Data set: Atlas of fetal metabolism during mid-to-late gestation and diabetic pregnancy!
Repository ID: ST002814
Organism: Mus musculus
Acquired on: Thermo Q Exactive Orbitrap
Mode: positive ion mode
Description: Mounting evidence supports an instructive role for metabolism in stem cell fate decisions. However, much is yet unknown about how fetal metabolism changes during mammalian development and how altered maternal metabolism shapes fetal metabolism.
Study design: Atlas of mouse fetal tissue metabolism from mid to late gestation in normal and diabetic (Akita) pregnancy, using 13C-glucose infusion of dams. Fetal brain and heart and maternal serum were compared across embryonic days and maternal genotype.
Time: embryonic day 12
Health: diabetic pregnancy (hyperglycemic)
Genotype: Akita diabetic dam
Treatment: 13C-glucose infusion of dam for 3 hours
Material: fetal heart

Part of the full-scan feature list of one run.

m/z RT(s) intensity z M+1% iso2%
193.0013 814 1.1e4 - - -
144.1128 814 1.1e4 - - -
233.0981 814 6.4e3 - - -
189.1227 814 5.6e3 - - -
207.0589 814 5.3e3 - - -
124.0037 814 5.0e3 - - -
186.1850 814 4.3e3 - - -
211.1163 817 1.7e4 - - -
190.1314 817 1.5e4 - - -
171.1201 817 5.3e3 - - -
354.0226 817 5.0e3 - - -
296.9170 817 4.2e3 - - -
167.0468 817 4.0e3 - - -
212.0611 821 7.3e4 - - -
189.1058 821 9.2e3 - - -
362.0219 821 4.6e3 - - -
136.9459 821 4.3e3 - - -
154.9900 824 9.6e3 - - -
297.1587 824 4.3e3 - - -
174.0757 824 4.2e3 - - -
234.0891 824 3.9e3 - - -
183.1376 831 5.5e3 - - -
118.0906 831 5.0e3 - - -
213.1842 831 4.8e3 - - -
91.0541 831 4.4e3 - - -
237.1227 831 4.3e3 - - -
212.0122 834 4.6e4 - - -
212.0687 834 1.1e4 - - -
153.0503 834 5.0e3 - - -
246.2422 834 4.7e3 - - -
254.1491 834 3.5e3 - - -
274.9584 838 1.1e5 - - -
262.8874 838 1.1e5 - - -
279.9139 838 6.4e4 - - -
284.8693 838 6.1e4 - - -
306.8510 838 2.2e4 - - -
325.8955 838 2.1e4 - - -
469.0192 838 1.5e4 - - -
360.9050 838 1.4e4 - - -
473.9747 838 1.3e4 - - -
300.8433 838 1.0e4 - - -
366.9096 838 9.2e3 - - -
514.8570 838 9.0e3 - - -
344.9277 838 8.9e3 - - -
278.8611 838 8.6e3 - - -
495.9564 838 8.4e3 - - -
320.9274 838 8.1e3 - - -
316.9271 838 7.8e3 - - -
259.9366 838 6.9e3 - - -
382.8866 838 6.5e3 - - -
113.0710 838 5.9e3 - - -
325.8831 838 5.8e3 - - -
115.0947 838 5.7e3 - - -
303.9016 838 5.5e3 - - -
245.1490 838 4.8e3 - - -
172.1094 838 4.6e3 - - -
347.8774 841 7.1e3 - - -
328.8328 841 6.8e3 - - -
272.2576 841 5.3e3 - - -
238.8977 841 4.9e3 - - -
250.1794 845 4.4e3 - - -
177.0856 845 4.0e3 - - -
165.0701 848 7.9e3 - - -
104.0824 848 5.6e3 - - -
80.0499 848 5.4e3 - - -
183.9744 848 5.3e3 - - -
388.1952 848 4.8e3 - - -
216.1953 848 4.0e3 - - -
212.1364 852 1.9e4 - - -
227.1383 852 4.7e3 - - -
395.9971 852 4.6e3 - - -
136.9459 852 3.9e3 - - -
212.1306 855 5.4e4 - - -
212.9852 855 5.0e3 - - -
123.0070 855 4.5e3 - - -
274.9353 855 3.9e3 - - -
342.8533 858 5.7e4 - - -
400.8940 858 1.7e4 - - -
405.8492 858 1.1e4 - - -
396.8930 858 7.8e3 - - -
380.8091 858 5.7e3 - - -
214.1795 858 4.3e3 - - -
354.9244 862 1.4e5 - - -
359.8797 862 6.4e4 - - -
364.8352 862 5.3e4 - - -
386.8168 862 1.9e4 - - -
548.9851 862 1.0e4 - - -
416.8713 862 8.7e3 - - -
553.9411 862 8.1e3 - - -
468.8574 862 7.5e3 - - -
239.1483 862 7.3e3 - - -
408.7989 862 6.8e3 - - -
462.8530 862 6.7e3 - - -
118.0819 862 5.4e3 - - -
284.2939 862 5.0e3 - - -
394.1878 862 4.7e3 - - -
205.1179 862 4.7e3 - - -
210.1122 862 4.5e3 - - -
197.1531 862 4.4e3 - - -
316.1608 862 4.2e3 - - -
186.9521 862 4.0e3 - - -
212.3416 865 5.3e3 - - -
187.1326 865 4.4e3 - - -
187.1437 865 4.2e3 - - -
173.1361 869 8.0e3 - - -
272.0321 869 5.4e3 - - -
245.1490 869 5.0e3 - - -
150.0264 869 4.1e3 - - -
255.2311 869 4.0e3 - - -
528.4963 872 4.7e3 - - -
82.0141 872 4.4e3 - - -
202.9177 872 4.2e3 - - -
312.9993 872 4.1e3 - - -
179.0101 876 9.4e3 - - -
221.0735 876 4.3e3 - - -
212.1203 879 8.3e3 - - -
125.0960 879 4.7e3 - - -
212.0529 883 2.3e4 - - -
135.0802 883 5.8e3 - - -
212.1344 886 2.0e4 - - -
417.8640 886 1.3e4 - - -
80.0499 886 4.3e3 - - -
284.1959 886 4.1e3 - - -
234.0892 886 4.1e3 - - -
212.0126 889 5.0e4 - - -
434.8906 889 3.1e4 - - -
439.8463 889 1.3e4 - - -
497.8863 889 9.8e3 - - -
444.8011 889 8.5e3 - - -
104.0426 889 4.4e3 - - -
227.1998 889 4.3e3 - - -
244.2263 889 3.6e3 - - -
375.9362 893 5.8e3 - - -
140.9968 893 4.3e3 - - -
226.1793 896 4.6e3 - - -
186.1849 896 4.1e3 - - -
237.1226 896 3.9e3 - - -
220.1323 900 5.7e3 - - -
123.0070 900 4.6e3 - - -
144.0427 900 4.2e3 - - -
212.1283 903 7.3e4 1 8 -
209.0686 903 1.4e4 - - -
239.9316 903 1.1e4 - - -
198.0071 903 4.6e3 - - -
212.1774 907 4.0e4 - - -
101.0599 907 5.4e3 - - -
118.1205 907 5.2e3 - - -
100.0396 907 4.9e3 - - -
230.1743 907 4.6e3 - - -
415.2098 907 4.6e3 - - -
275.0575 907 4.3e3 - - -
220.9246 910 8.0e3 - - -
238.8977 910 6.4e3 - - -
137.0247 913 4.7e3 - - -
116.0019 913 4.6e3 - - -
198.0164 913 4.1e3 - - -
91.0542 913 4.0e3 - - -
212.0095 920 2.2e4 - - -
142.9383 920 4.3e3 - - -
242.9988 923 9.2e3 - - -
232.1901 923 3.7e3 - - -
122.0062 927 3.9e4 - - -
181.1219 927 4.5e3 - - -
138.0660 930 5.0e3 - - -
212.1326 934 2.5e4 - - -
304.9358 934 8.8e3 - - -
376.0165 934 5.2e3 - - -
447.3452 934 4.2e3 - - -
212.0905 937 1.3e5 - - -
164.0665 937 1.3e5 - - -
212.0631 937 5.7e4 - - -
145.1081 937 1.9e4 - - -
143.0482 937 5.7e3 - - -
161.0917 937 4.9e3 - - -
212.0807 940 2.7e4 - - -
212.0492 940 1.3e4 - - -
124.0410 940 8.8e3 - - -
197.1531 940 5.2e3 - - -
316.1608 940 4.8e3 - - -
187.1326 940 4.3e3 - - -
314.1782 940 4.2e3 - - -
274.0561 944 2.7e4 - - -
212.1161 944 1.7e4 - - -
202.0681 944 9.8e3 - - -
159.1012 944 4.4e3 - - -
212.1769 947 4.6e4 - - -
104.0821 947 1.6e4 - - -
197.0083 947 1.3e4 - - -
245.1489 947 5.1e3 - - -
118.0973 950 1.1e4 - - -
118.1205 950 4.8e3 - - -
233.9671 954 7.4e3 - - -
378.8998 954 5.4e3 - - -
277.9567 954 5.1e3 - - -
226.1793 954 4.9e3 - - -
123.0070 954 4.9e3 - - -
280.9828 954 4.9e3 - - -
286.2003 954 4.5e3 - - -
96.9576 958 1.4e4 - - -
232.1901 958 4.4e3 - - -
